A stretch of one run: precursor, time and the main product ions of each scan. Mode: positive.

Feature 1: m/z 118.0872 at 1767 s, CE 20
-----
72.081 <100>
-----

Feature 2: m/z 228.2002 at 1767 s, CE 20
-----
67.055 <48>
83.086 <31>
95.086 <100>
109.102 <48>
-----

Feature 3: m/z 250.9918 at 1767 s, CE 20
-----
196.966 <52>
223.977 <93>
241.989 <100>
250.990 <55>
-----

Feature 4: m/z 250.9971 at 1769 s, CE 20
-----
196.966 <57>
223.978 <100>
241.987 <82>
-----

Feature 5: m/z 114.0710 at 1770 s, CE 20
-----
70.065 <100>
-----

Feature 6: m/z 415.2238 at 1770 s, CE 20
-----
119.087 <100>
-----

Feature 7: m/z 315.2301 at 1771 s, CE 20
-----
91.054 <100>
315.233 <43>
-----

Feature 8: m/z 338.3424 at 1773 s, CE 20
-----
90.055 <100>
338.345 <92>
-----

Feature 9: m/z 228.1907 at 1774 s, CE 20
-----
67.055 <43>
83.086 <37>
95.086 <100>
109.102 <55>
-----

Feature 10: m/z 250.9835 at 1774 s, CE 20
-----
196.967 <44>
223.977 <93>
241.988 <100>
-----

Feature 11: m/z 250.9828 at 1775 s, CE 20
-----
196.967 <59>
223.976 <94>
241.988 <100>
-----

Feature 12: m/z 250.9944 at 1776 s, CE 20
-----
196.967 <67>
223.977 <100>
241.986 <71>
-----

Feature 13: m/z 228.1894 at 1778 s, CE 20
-----
69.070 <43>
95.086 <100>
109.101 <63>
-----

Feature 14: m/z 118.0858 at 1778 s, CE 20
-----
72.082 <100>
-----

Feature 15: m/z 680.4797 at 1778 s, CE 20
-----
607.390 <17>
663.455 <100>
664.456 <37>
-----

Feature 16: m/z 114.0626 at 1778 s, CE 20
-----
70.065 <100>
-----

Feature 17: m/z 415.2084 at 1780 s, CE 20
-----
119.086 <100>
-----

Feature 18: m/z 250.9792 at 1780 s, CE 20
-----
196.967 <50>
223.976 <100>
241.989 <63>
-----

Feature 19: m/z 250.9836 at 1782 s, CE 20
-----
196.967 <42>
223.977 <100>
241.988 <77>
-----

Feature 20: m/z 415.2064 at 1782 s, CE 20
-----
119.086 <100>
-----

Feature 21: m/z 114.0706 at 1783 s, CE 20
-----
114.067 <100>
-----

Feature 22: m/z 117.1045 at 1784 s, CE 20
-----
72.081 <100>
-----

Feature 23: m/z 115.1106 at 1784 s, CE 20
-----
72.081 <100>
-----

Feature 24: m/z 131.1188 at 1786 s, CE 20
-----
73.064 <100>
-----

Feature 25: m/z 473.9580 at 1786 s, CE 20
-----
473.956 <100>
-----

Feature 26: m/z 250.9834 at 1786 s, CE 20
-----
196.967 <56>
223.977 <100>
241.988 <57>
-----

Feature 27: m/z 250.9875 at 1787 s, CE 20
-----
196.965 <45>
223.976 <100>
241.986 <87>
250.986 <49>
-----

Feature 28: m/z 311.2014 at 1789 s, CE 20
-----
91.054 <100>
311.201 <68>
-----

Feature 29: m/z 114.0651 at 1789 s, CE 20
-----
70.065 <92>
114.067 <100>
-----

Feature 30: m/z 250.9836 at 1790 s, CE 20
-----
196.966 <38>
223.977 <58>
241.989 <100>
-----

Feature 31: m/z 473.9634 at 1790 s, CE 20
-----
464.954 <100>
473.957 <97>
-----

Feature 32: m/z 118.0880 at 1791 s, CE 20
-----
72.081 <100>
-----

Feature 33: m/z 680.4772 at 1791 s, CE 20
-----
607.394 <21>
663.456 <100>
664.461 <34>
-----

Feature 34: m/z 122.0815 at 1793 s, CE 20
-----
122.097 <100>
-----

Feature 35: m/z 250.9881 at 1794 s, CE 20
-----
196.967 <82>
223.976 <100>
241.988 <91>
250.987 <70>
-----

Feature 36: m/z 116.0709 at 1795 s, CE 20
-----
72.081 <100>
-----

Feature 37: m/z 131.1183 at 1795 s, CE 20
-----
73.065 <100>
86.097 <62>
-----

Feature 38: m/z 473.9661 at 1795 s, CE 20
-----
473.961 <100>
-----

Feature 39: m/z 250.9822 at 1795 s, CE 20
-----
196.966 <45>
223.977 <84>
241.988 <100>
-----

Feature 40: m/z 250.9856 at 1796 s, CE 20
-----
196.966 <76>
223.976 <100>
241.989 <93>
250.988 <47>
-----

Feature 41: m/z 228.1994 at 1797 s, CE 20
-----
95.086 <100>
109.102 <76>
-----

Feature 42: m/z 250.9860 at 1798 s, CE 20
-----
196.969 <77>
223.976 <100>
241.989 <87>
250.988 <76>
-----

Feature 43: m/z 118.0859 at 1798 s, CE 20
-----
72.081 <100>
-----

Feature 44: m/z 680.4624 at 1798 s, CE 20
-----
607.390 <19>
663.454 <100>
664.461 <46>
665.463 <22>
-----

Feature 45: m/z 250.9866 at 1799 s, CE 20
-----
196.967 <63>
223.977 <100>
241.988 <83>
250.988 <71>
-----

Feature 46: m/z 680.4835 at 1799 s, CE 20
-----
607.393 <18>
663.454 <100>
664.460 <51>
665.462 <13>
-----

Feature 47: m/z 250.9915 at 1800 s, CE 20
-----
196.965 <51>
223.978 <100>
241.988 <76>
250.988 <50>
-----

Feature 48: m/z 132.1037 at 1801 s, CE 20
-----
73.065 <100>
86.097 <55>
-----

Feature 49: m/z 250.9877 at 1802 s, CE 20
-----
196.967 <44>
223.978 <100>
241.987 <96>
250.986 <38>
-----

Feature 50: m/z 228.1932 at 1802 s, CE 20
-----
67.054 <65>
81.069 <53>
83.085 <33>
95.086 <100>
97.102 <45>
109.103 <40>
-----

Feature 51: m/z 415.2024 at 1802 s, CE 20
-----
119.086 <100>
-----

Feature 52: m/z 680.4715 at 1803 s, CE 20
-----
607.390 <28>
663.456 <100>
664.460 <50>
665.463 <19>
-----

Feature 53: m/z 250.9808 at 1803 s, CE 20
-----
196.965 <79>
223.977 <83>
241.988 <100>
-----

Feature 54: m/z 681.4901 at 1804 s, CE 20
-----
607.398 <22>
663.454 <100>
664.457 <52>
-----

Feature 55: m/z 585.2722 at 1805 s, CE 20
-----
299.140 <100>
583.256 <44>
-----

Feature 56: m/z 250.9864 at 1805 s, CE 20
-----
196.967 <46>
223.977 <100>
241.988 <77>
250.987 <42>
-----

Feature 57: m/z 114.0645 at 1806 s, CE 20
-----
70.065 <95>
114.067 <100>
-----

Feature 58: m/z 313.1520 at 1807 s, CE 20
-----
91.054 <100>
149.023 <47>
-----

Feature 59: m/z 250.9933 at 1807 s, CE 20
-----
196.967 <59>
223.977 <100>
241.987 <75>
-----

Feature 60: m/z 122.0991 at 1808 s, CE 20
-----
122.098 <100>
-----

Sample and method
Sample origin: Homo sapiens
Acquired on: Bruker Impact II QqTOF
Method: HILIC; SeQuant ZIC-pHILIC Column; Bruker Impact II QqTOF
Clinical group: decompensated NAFLD-related cirrhosis
Material: serum
This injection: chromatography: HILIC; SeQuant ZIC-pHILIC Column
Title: Cirrhosis-related metabolomics study
Accession: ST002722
